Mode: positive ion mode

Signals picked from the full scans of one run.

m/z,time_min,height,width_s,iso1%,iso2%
707.871,3.39,1.5e4,2,74,-
921.815,3.39,1.1e4,2,-,-
921.564,3.39,1.1e4,3,-,-
850.909,3.39,7.9e3,1,-,-
830.452,3.39,6.7e3,4,-,-
484.897,3.39,4.6e3,1,-,-
998.813,3.39,1.3e4,5,-,-
609.007,3.39,6.9e3,2,74,-
480.243,3.39,5.7e3,2,96,-
557.363,3.39,4.7e3,2,-,-
435.259,3.40,6.1e3,3,-,-
272.933,3.41,6.0e3,5,-,-
720.374,3.41,5.1e3,4,72,-
236.995,3.41,4.5e3,3,-,-
718.576,3.41,6.4e3,2,-,-
718.378,3.41,6.0e3,3,-,-
718.774,3.41,5.3e3,2,-,-
755.145,3.41,4.6e3,5,-,-
812.419,3.42,1.9e4,2,44,-
425.686,3.42,1.1e4,2,44,-
284.126,3.42,5.2e3,2,-,-
523.742,3.42,8.7e3,3,59,-
543.217,3.42,7.1e3,3,44,-
922.504,3.42,5.0e3,3,-,-
203.063,3.43,1.1e4,3,-,-
456.710,3.43,7.4e3,2,56,-
437.740,3.43,4.3e3,2,-,-
255.945,3.43,9.5e3,4,-,-
362.147,3.43,5.3e3,2,-,-
873.938,3.43,4.8e3,2,-,-
771.417,3.44,8.0e3,2,-,-
774.605,3.44,6.7e3,2,-,-
706.014,3.44,7.8e3,3,103,-
743.889,3.44,5.9e3,1,-,-
658.088,3.44,4.2e3,2,-,-
723.409,3.45,1.7e4,2,-,-
723.157,3.45,1.1e4,2,134,-
732.896,3.45,6.9e3,2,57,-
964.208,3.45,5.7e3,2,96,-
555.283,3.45,5.7e3,3,62,-
586.522,3.45,5.6e3,2,-,-
860.449,3.45,5.5e3,3,-,-
676.354,3.45,5.3e3,4,-,-
733.143,3.45,5.0e3,2,-,-
951.526,3.45,4.7e3,2,108,-
756.409,3.45,4.6e3,2,-,-
615.699,3.45,1.5e4,3,-,-
638.013,3.45,1.4e4,2,110,-
549.273,3.45,1.2e4,3,56,-
279.092,3.45,9.3e3,15,-,-
615.497,3.45,8.3e3,2,-,-
769.371,3.45,8.0e3,2,79,-
769.620,3.45,7.8e3,3,-,-
757.449,3.45,5.1e3,2,-,-
769.127,3.45,4.7e3,3,62,-
701.386,3.45,4.7e3,2,-,-
488.252,3.45,4.4e3,1,-,-
615.901,3.46,1.4e4,2,-,-
616.101,3.46,9.6e3,3,-,-
751.032,3.46,6.5e3,2,-,-
901.042,3.46,4.6e3,2,-,-
568.250,3.46,4.6e3,3,65,-
513.256,3.46,4.1e3,2,-,-
615.707,3.46,1.2e4,4,-,-
750.872,3.46,6.2e3,2,-,-
869.622,3.46,4.5e3,2,-,-
677.339,3.46,4.1e3,3,-,-
644.050,3.47,6.8e3,2,-,-
603.243,3.47,6.0e3,2,-,-
732.383,3.47,5.9e3,2,-,-
732.182,3.47,5.4e3,2,-,-
835.083,3.47,5.2e3,3,-,-
724.856,3.47,4.9e3,2,-,-
725.028,3.47,4.7e3,2,-,-
869.419,3.47,4.6e3,1,-,-
644.299,3.47,4.6e3,3,-,-
584.269,3.47,2.0e4,2,61,-
588.830,3.47,1.9e4,2,59,-
272.936,3.47,5.7e3,3,-,-
389.845,3.47,5.7e3,2,89,-
408.154,3.47,4.8e3,2,-,-
611.733,3.47,4.6e3,2,-,-
711.376,3.47,4.3e3,2,-,-
304.247,3.48,8.6e3,2,-,-
774.408,3.48,6.9e3,5,-,-
558.775,3.48,5.8e3,2,80,-
229.142,3.48,5.6e3,1,-,-
664.359,3.49,6.9e3,2,61,-
622.822,3.49,8.7e3,3,-,-
516.336,3.49,8.7e3,2,-,-
610.532,3.49,6.5e3,2,-,-
610.732,3.49,4.7e3,2,-,-
622.572,3.50,6.1e3,2,105,-
756.223,3.50,4.7e3,2,-,-
331.208,3.50,7.9e3,4,-,-
435.219,3.50,7.4e3,2,72,-
576.806,3.50,7.3e3,2,61,-
652.322,3.50,6.6e3,2,-,-
845.429,3.51,5.3e3,2,115,-
316.053,3.52,1.5e4,2,-,-
188.918,3.52,1.1e4,2,-,-
231.907,3.52,9.1e3,57,-,-
101.949,3.52,8.6e3,33,-,-
835.238,3.52,9.2e3,3,-,-
696.709,3.52,6.6e3,4,-,-
272.933,3.52,6.4e3,3,-,-
696.867,3.52,4.4e3,4,-,-
689.713,3.53,2.5e4,3,50,-
671.036,3.53,2.5e4,2,117,-
827.449,3.53,1.7e4,5,-,-
828.452,3.53,1.6e4,3,-,-
835.642,3.53,1.1e4,2,-,-
520.247,3.53,9.6e3,2,56,-
835.450,3.53,9.6e3,4,32,-
787.625,3.53,9.4e3,3,-,-
763.435,3.53,8.0e3,2,92,-
513.265,3.53,7.2e3,2,-,-
675.713,3.53,6.8e3,3,-,-
835.843,3.53,6.4e3,5,-,-
513.014,3.53,6.2e3,2,78,-
684.021,3.53,5.9e3,2,-,-
788.424,3.53,5.3e3,4,-,-
832.448,3.53,5.2e3,2,-,-
327.180,3.53,7.0e3,2,-,-
788.228,3.53,6.0e3,3,-,-
675.875,3.53,4.6e3,2,-,-
171.148,3.54,1.9e4,2,12,-
177.951,3.55,4.8e3,40,-,-
678.775,3.55,1.4e4,2,-,-
678.572,3.55,1.4e4,3,-,-
847.713,3.55,8.0e3,3,149,-
679.172,3.55,5.9e3,1,-,-
732.428,3.55,4.8e3,2,-,-
686.360,3.55,4.3e3,3,-,-
847.962,3.56,1.4e4,2,62,-
678.976,3.56,1.0e4,2,-,-
678.372,3.56,8.6e3,2,-,-
286.200,3.56,1.7e4,2,-,-
648.766,3.56,4.4e3,2,71,-
845.894,3.58,4.4e3,2,-,-
698.587,3.60,2.2e4,2,-,-
728.855,3.60,6.1e3,2,-,-
843.455,3.60,5.9e3,3,-,-
706.372,3.60,5.2e3,2,-,-
882.209,3.60,5.1e3,3,-,-
674.969,3.60,5.0e3,2,-,-
675.369,3.60,4.2e3,3,-,-
698.383,3.60,2.4e4,2,22,-
725.846,3.60,1.6e4,2,85,-
872.729,3.60,1.6e4,2,62,-
698.784,3.60,1.5e4,2,-,-
717.858,3.60,1.5e4,2,82,-
733.827,3.60,1.4e4,2,84,-
736.833,3.60,1.2e4,2,88,-
489.556,3.60,1.2e4,2,86,-
698.186,3.60,1.1e4,2,41,-
471.580,3.60,9.8e3,2,96,-
698.989,3.60,9.0e3,2,-,-
872.475,3.60,8.6e3,2,170,-
998.502,3.60,7.8e3,1,-,-
705.984,3.60,7.4e3,2,-,-
706.174,3.60,6.6e3,2,-,-
563.805,3.60,5.5e3,2,-,-
743.259,3.60,5.1e3,3,-,-
675.170,3.60,5.0e3,2,-,-
882.478,3.60,4.8e3,3,-,-
779.321,3.60,4.6e3,2,-,-
998.697,3.60,4.6e3,3,-,-
733.068,3.61,1.2e4,2,118,-
272.933,3.61,6.6e3,21,-,-
743.132,3.61,6.2e3,2,-,-
464.188,3.61,6.0e3,2,-,-
832.245,3.61,5.4e3,4,-,-
660.564,3.61,4.8e3,2,-,-
832.083,3.61,4.7e3,2,111,-
660.675,3.61,4.5e3,2,-,-
849.160,3.61,4.2e3,4,-,-
236.168,3.61,4.7e3,5,-,-
743.007,3.62,5.5e3,2,-,-
295.049,3.62,5.0e3,2,-,-
739.700,3.62,4.4e3,3,-,-
149.058,3.62,1.3e4,3,-,-
504.784,3.62,8.9e3,2,-,-
504.538,3.62,8.8e3,3,55,-
672.375,3.62,7.2e3,2,101,-
718.869,3.62,6.2e3,4,-,-
616.186,3.62,4.7e3,3,-,-
233.199,3.63,7.6e3,2,-,-
718.712,3.63,6.8e3,3,-,-
312.151,3.63,5.4e3,2,-,-
718.547,3.63,5.1e3,3,85,-
616.328,3.63,4.7e3,2,-,-
616.045,3.63,4.6e3,3,-,-
456.188,3.64,2.2e4,2,44,-
756.338,3.64,5.3e3,2,-,-
199.187,3.65,4.5e3,41,-,-
234.206,3.65,4.2e3,3,-,-
625.015,3.65,8.2e3,3,84,-
331.206,3.65,7.7e3,1,-,-
502.549,3.66,6.8e3,2,96,-
